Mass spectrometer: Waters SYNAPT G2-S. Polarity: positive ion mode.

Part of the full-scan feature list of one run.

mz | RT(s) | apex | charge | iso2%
292.894 | 1123 | 6.9e2 | - | -
330.846 | 1123 | 5.3e2 | - | -
362.923 | 1123 | 4.3e2 | - | -
348.888 | 1123 | 3.9e2 | - | -
264.861 | 1123 | 2.7e2 | - | -
173.869 | 1123 | 2.5e2 | - | -
294.838 | 1123 | 2.4e2 | - | -
389.777 | 1123 | 2.1e2 | - | -
486.768 | 1123 | 1.8e2 | - | -
336.865 | 1128 | 4.1e2 | - | -
334.826 | 1128 | 3.5e2 | - | -
316.869 | 1128 | 3.2e2 | - | -
397.799 | 1128 | 2.9e2 | - | -
359.827 | 1128 | 2.6e2 | - | -
439.793 | 1131 | 4.9e2 | - | -
318.862 | 1131 | 4.7e2 | - | -
235.876 | 1131 | 4.2e2 | - | -
424.895 | 1131 | 3.2e2 | - | -
206.902 | 1131 | 3.0e2 | - | -
219.859 | 1131 | 2.9e2 | - | -
368.841 | 1131 | 2.7e2 | - | -
426.797 | 1131 | 2.3e2 | - | -
380.822 | 1131 | 2.3e2 | - | -
217.894 | 1131 | 2.0e2 | - | -
371.809 | 1131 | 1.7e2 | - | -
412.762 | 1136 | 3.6e2 | - | -
462.767 | 1136 | 2.6e2 | - | -
428.039 | 1136 | 2.6e2 | - | -
325.870 | 1136 | 2.4e2 | - | -
386.848 | 1136 | 2.4e2 | - | -
483.727 | 1136 | 2.3e2 | - | -
386.835 | 1136 | 1.9e2 | - | -
479.780 | 1136 | 1.7e2 | - | -
432.808 | 1136 | 1.7e2 | - | -
481.796 | 1136 | 1.5e2 | - | -
399.804 | 1139 | 4.7e2 | - | -
447.811 | 1139 | 4.6e2 | - | -
216.943 | 1139 | 3.5e2 | - | -
379.789 | 1139 | 3.3e2 | - | -
266.916 | 1139 | 3.3e2 | - | -
353.833 | 1139 | 3.1e2 | - | -
414.766 | 1139 | 2.7e2 | - | -
398.831 | 1139 | 2.7e2 | - | -
305.868 | 1139 | 2.4e2 | - | -
321.875 | 1139 | 1.7e2 | - | -
402.803 | 1144 | 5.5e2 | - | -
477.778 | 1144 | 4.7e2 | - | -
467.792 | 1144 | 3.6e2 | - | -
453.781 | 1144 | 3.1e2 | - | -
235.170 | 1144 | 2.4e2 | - | -
325.842 | 1144 | 2.4e2 | - | -
553.753 | 1144 | 2.1e2 | - | -
241.885 | 1148 | 5.0e2 | - | -
324.835 | 1148 | 4.8e2 | - | -
418.773 | 1148 | 4.7e2 | - | -
389.818 | 1148 | 3.6e2 | - | -
408.854 | 1148 | 2.1e2 | - | -
350.827 | 1148 | 1.7e2 | - | -
394.791 | 1151 | 3.4e2 | - | -
304.895 | 1151 | 3.3e2 | - | -
286.884 | 1151 | 3.1e2 | - | -
377.852 | 1151 | 2.9e2 | - | -
351.829 | 1151 | 2.6e2 | - | -
381.823 | 1151 | 2.6e2 | - | -
280.864 | 1151 | 2.4e2 | - | -
502.766 | 1151 | 2.0e2 | - | -
297.844 | 1151 | 2.0e2 | - | -
441.759 | 1151 | 1.6e2 | - | -
270.915 | 1156 | 3.7e2 | - | -
347.812 | 1156 | 3.5e2 | - | -
376.854 | 1156 | 3.5e2 | - | -
385.833 | 1156 | 3.5e2 | - | -
349.817 | 1156 | 2.4e2 | - | -
380.825 | 1156 | 1.7e2 | - | -
439.822 | 1156 | 1.6e2 | - | -
239.876 | 1159 | 7.1e2 | - | -
262.864 | 1159 | 6.6e2 | - | -
309.868 | 1159 | 6.0e2 | - | -
269.915 | 1159 | 4.3e2 | - | -
397.832 | 1159 | 4.0e2 | - | -
474.768 | 1159 | 4.0e2 | - | -
445.803 | 1159 | 2.5e2 | - | -
405.849 | 1159 | 2.5e2 | - | -
370.052 | 1159 | 2.4e2 | - | -
298.844 | 1159 | 2.4e2 | - | -
235.871 | 1159 | 2.2e2 | - | -
432.770 | 1159 | 2.1e2 | - | -
309.865 | 1164 | 8.3e2 | - | -
313.881 | 1164 | 7.4e2 | - | -
414.270 | 1164 | 6.0e2 | - | -
325.833 | 1164 | 3.8e2 | - | -
291.857 | 1164 | 3.7e2 | - | -
389.810 | 1164 | 3.7e2 | - | -
429.767 | 1164 | 3.3e2 | - | -
375.846 | 1164 | 3.1e2 | - | -
252.908 | 1164 | 2.6e2 | - | -
368.836 | 1164 | 2.5e2 | - | -
333.866 | 1164 | 2.2e2 | - | -
345.820 | 1164 | 1.7e2 | - | -
435.779 | 1164 | 1.7e2 | - | -
480.746 | 1164 | 1.3e2 | - | -
245.894 | 1167 | 6.3e2 | - | -
218.866 | 1167 | 5.9e2 | - | -
392.811 | 1167 | 4.8e2 | - | -
439.794 | 1167 | 4.0e2 | - | -
305.865 | 1167 | 3.9e2 | - | -
407.787 | 1167 | 3.2e2 | - | -
479.751 | 1167 | 3.0e2 | - | -
556.718 | 1167 | 2.9e2 | - | -
314.873 | 1167 | 2.7e2 | - | -
462.779 | 1167 | 2.5e2 | - | -
417.779 | 1167 | 2.3e2 | - | -
264.857 | 1167 | 2.2e2 | - | -
451.751 | 1167 | 2.0e2 | - | -
447.816 | 1167 | 1.5e2 | - | -
400.808 | 1172 | 3.5e2 | - | -
411.793 | 1172 | 3.3e2 | - | -
262.922 | 1172 | 2.0e2 | - | -
218.929 | 1175 | 9.7e2 | - | -
314.879 | 1175 | 6.3e2 | - | -
501.763 | 1175 | 3.9e2 | - | -
387.839 | 1175 | 3.1e2 | - | -
484.767 | 1175 | 3.0e2 | - | -
281.861 | 1175 | 2.9e2 | - | -
409.817 | 1175 | 2.6e2 | - | -
329.874 | 1175 | 2.2e2 | - | -
435.794 | 1175 | 1.8e2 | - | -
429.801 | 1175 | 1.7e2 | - | -
335.857 | 1179 | 8.7e2 | 1 | -
319.857 | 1179 | 3.6e2 | - | -
348.883 | 1179 | 3.5e2 | - | -
297.873 | 1179 | 2.9e2 | - | -
244.911 | 1179 | 2.2e2 | - | -
399.800 | 1184 | 9.5e2 | - | -
379.823 | 1184 | 6.5e2 | - | -
263.874 | 1184 | 4.0e2 | - | -
302.854 | 1184 | 2.8e2 | - | -
294.891 | 1184 | 2.8e2 | - | -
316.869 | 1184 | 2.3e2 | - | -
463.774 | 1184 | 2.3e2 | - | -
210.929 | 1184 | 1.5e2 | - | -
385.842 | 1187 | 1.1e3 | - | -
318.854 | 1187 | 4.6e2 | - | -
247.895 | 1187 | 3.6e2 | - | -
437.822 | 1187 | 3.0e2 | - | -
363.862 | 1192 | 6.3e2 | - | -
328.878 | 1192 | 6.0e2 | - | -
380.821 | 1192 | 3.1e2 | - | -
356.807 | 1192 | 2.8e2 | - | -
346.855 | 1192 | 2.2e2 | - | -
394.846 | 1192 | 1.6e2 | - | -
360.887 | 1195 | 6.7e2 | - | -
330.843 | 1195 | 3.8e2 | - | -
267.880 | 1195 | 3.5e2 | - | -
273.889 | 1195 | 3.3e2 | - | -
251.906 | 1195 | 3.1e2 | - | -
273.854 | 1195 | 3.0e2 | - | -
157.897 | 1195 | 2.8e2 | - | -
431.851 | 1195 | 2.8e2 | - | -
196.913 | 1195 | 2.7e2 | - | -
373.814 | 1195 | 2.6e2 | - | -
554.748 | 1195 | 2.2e2 | - | -
276.920 | 1195 | 2.2e2 | - | -
186.923 | 1195 | 2.1e2 | - | -
332.844 | 1195 | 2.0e2 | - | -
170.928 | 1195 | 2.0e2 | - | -
191.918 | 1195 | 1.8e2 | - | -
308.873 | 1200 | 5.8e2 | - | -
297.835 | 1200 | 4.9e2 | - | -
392.824 | 1200 | 4.5e2 | - | -
469.789 | 1200 | 3.6e2 | - | -
407.784 | 1200 | 3.5e2 | - | -
419.784 | 1200 | 2.6e2 | - | -
292.859 | 1200 | 2.0e2 | - | -
311.837 | 1203 | 6.6e2 | - | -
328.875 | 1203 | 6.2e2 | - | -
269.918 | 1203 | 3.1e2 | - | -
389.782 | 1203 | 2.8e2 | - | -
441.298 | 1203 | 2.8e2 | - | -
386.805 | 1203 | 2.7e2 | - | -
252.874 | 1203 | 2.6e2 | - | -
361.815 | 1203 | 2.5e2 | - | -
213.889 | 1203 | 2.4e2 | - | -
200.926 | 1203 | 2.4e2 | - | -
398.832 | 1203 | 2.4e2 | - | -
223.907 | 1203 | 2.3e2 | - | -
209.927 | 1207 | 7.0e2 | - | -
317.820 | 1207 | 3.9e2 | - | -
414.264 | 1207 | 3.9e2 | - | -
324.836 | 1207 | 3.7e2 | - | -
412.799 | 1207 | 3.5e2 | - | -
367.802 | 1207 | 2.9e2 | - | -
397.828 | 1207 | 2.8e2 | - | -
193.932 | 1207 | 2.7e2 | - | -
260.889 | 1207 | 2.6e2 | - | -
427.792 | 1207 | 2.4e2 | - | -
464.744 | 1207 | 1.9e2 | - | -
295.834 | 1211 | 5.3e2 | - | -
286.881 | 1211 | 3.8e2 | - | -
312.840 | 1211 | 3.7e2 | - | -
